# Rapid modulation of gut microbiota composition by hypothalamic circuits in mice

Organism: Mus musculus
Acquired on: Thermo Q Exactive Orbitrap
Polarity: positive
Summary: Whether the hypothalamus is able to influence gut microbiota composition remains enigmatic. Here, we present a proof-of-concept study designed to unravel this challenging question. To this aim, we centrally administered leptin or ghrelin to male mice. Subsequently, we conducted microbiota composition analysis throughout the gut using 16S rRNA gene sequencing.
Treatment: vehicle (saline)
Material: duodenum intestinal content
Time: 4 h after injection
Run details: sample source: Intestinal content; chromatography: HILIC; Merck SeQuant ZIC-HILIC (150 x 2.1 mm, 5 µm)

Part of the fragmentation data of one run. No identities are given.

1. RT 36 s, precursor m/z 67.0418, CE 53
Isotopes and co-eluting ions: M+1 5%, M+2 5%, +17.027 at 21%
54.1630,999
55.5935,757
56.1926,804

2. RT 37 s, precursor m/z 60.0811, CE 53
53.8915,6
55.0371,6
60.0811,999

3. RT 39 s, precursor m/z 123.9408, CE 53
59.0681,437
77.0912,999
78.0830,309

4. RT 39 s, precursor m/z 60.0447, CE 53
51.4860,999
52.1835,827
52.1864,828
55.5146,990

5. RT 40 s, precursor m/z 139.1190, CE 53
51.0753,254
92.0023,999
92.1104,773
98.0603,999
121.0396,514

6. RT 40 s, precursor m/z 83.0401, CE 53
56.0239,838
60.5734,999

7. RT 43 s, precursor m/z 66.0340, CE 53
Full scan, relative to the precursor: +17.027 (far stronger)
66.0341,999

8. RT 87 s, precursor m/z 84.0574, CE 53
52.8041,362
55.0933,383
55.0960,334
56.0500,999
59.7994,382
63.3443,406

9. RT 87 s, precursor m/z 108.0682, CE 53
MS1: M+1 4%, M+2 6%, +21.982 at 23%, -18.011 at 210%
63.0000,999
86.1018,409
106.0729,481

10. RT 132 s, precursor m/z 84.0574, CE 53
56.0499,999
79.0054,496

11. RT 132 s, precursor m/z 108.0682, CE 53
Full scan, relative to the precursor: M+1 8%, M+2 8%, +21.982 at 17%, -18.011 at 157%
62.9997,185
92.0029,999

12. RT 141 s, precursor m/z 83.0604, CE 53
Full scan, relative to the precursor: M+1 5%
83.0604,999

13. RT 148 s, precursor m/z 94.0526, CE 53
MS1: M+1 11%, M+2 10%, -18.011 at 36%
52.0186,999
53.0265,722
67.0020,578
82.0511,623

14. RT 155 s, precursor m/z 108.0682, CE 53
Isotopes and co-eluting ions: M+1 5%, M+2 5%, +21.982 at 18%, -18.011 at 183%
62.9999,999
103.8951,391

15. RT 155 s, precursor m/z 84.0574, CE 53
56.0498,999
66.9096,388

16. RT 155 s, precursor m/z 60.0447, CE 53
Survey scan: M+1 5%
60.0447,107
60.0811,999

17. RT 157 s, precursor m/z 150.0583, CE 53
86.0601,999
90.0375,42
92.0042,36

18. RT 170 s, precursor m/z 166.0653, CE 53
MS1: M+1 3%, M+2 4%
59.0625,999
59.9942,31
61.0020,631
67.0454,36
73.0108,191
79.0253,38
85.0688,25
90.0001,128
92.0465,70
101.0331,211
103.0542,27
108.0108,86
119.0568,112
120.0809,101
148.0420,115
166.0657,483

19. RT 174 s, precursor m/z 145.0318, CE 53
58.0655,73
58.9953,82
62.9294,999
73.0108,403
74.8803,23
90.9904,28
92.0029,99
100.0506,33
103.9556,61
104.0706,39
121.9664,574

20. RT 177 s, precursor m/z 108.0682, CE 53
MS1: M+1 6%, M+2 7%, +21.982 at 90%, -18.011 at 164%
63.0002,504
91.9998,793
92.0060,999

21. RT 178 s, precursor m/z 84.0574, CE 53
53.9870,281
56.0497,999

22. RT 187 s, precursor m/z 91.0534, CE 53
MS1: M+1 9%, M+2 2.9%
50.0156,195
50.8384,181
50.8530,200
73.0843,999
82.8599,176
86.7047,209

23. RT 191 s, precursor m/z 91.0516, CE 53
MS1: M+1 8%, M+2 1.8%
71.0688,197
73.0841,999
82.0856,175

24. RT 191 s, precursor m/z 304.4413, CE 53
58.0655,249
65.0388,122
91.0543,999
212.2374,84

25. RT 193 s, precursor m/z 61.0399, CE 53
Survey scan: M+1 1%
61.0400,999
61.0844,8

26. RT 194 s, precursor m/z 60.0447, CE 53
60.0447,133
60.0811,999

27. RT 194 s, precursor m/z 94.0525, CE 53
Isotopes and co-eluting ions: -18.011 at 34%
52.0185,999
59.7820,599
61.7094,611
62.6834,648
68.4234,592

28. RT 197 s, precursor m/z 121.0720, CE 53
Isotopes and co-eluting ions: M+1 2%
61.0400,999

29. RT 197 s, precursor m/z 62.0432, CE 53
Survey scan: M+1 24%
62.0370,599
62.0433,999

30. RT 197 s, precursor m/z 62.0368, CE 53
62.0370,578
62.0433,999

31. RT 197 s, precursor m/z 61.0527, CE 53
61.0400,999

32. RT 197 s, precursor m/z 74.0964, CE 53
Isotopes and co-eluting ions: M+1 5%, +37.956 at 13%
74.0601,32
74.0965,999

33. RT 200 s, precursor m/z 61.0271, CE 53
61.0400,999

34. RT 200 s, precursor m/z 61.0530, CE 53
61.0400,999

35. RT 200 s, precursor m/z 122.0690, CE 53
61.0400,999
62.0370,382
62.0433,550

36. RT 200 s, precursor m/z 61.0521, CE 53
61.0400,999

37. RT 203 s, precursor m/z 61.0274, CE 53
61.0400,999

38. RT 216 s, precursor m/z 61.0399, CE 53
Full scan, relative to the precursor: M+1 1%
61.0400,999
61.0845,29

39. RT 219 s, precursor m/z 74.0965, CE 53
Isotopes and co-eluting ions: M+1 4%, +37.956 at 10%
56.0499,29
74.0965,999

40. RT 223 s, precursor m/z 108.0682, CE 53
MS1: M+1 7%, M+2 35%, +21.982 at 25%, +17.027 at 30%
59.7521,639
62.2247,676
62.9999,999

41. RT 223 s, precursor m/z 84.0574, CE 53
53.0024,485
56.0499,999
56.9733,476
58.0132,504
62.9477,394

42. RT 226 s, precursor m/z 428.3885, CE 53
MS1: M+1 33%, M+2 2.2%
69.0703,727
81.0698,429
84.0809,456
91.0542,999
91.9993,717
92.0046,927
93.0695,389
105.0701,609
110.0968,530
134.0970,512
154.8677,430
261.2041,947
423.0602,483

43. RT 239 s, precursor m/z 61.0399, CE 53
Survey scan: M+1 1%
50.9457,14
59.3282,12
61.0399,999

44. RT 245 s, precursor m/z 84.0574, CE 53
53.3906,447
55.2589,476
56.0499,999
78.4955,523

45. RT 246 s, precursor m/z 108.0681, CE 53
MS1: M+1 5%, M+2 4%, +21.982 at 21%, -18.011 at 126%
85.9216,492
92.0028,999

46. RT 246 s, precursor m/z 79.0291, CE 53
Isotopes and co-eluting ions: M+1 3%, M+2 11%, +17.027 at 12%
52.0187,999
79.0290,113

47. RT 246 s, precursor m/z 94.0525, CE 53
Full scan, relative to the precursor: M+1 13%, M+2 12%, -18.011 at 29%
52.6176,599
53.6231,547
56.6613,751
61.1796,609
63.4295,663
63.5130,606
64.9818,617
69.6422,680
75.7235,806
76.7569,697
78.3531,739
80.7726,681
84.0714,999
90.6972,819

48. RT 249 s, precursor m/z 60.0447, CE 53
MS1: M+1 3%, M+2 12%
60.0448,170
60.0811,999

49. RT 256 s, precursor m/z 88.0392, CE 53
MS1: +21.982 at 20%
71.0129,999
88.0397,275

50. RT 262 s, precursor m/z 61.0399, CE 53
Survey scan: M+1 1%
52.2252,15
57.5878,13
61.0400,999

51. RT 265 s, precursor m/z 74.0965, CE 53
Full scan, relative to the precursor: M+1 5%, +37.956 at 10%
69.3504,21
74.0965,999
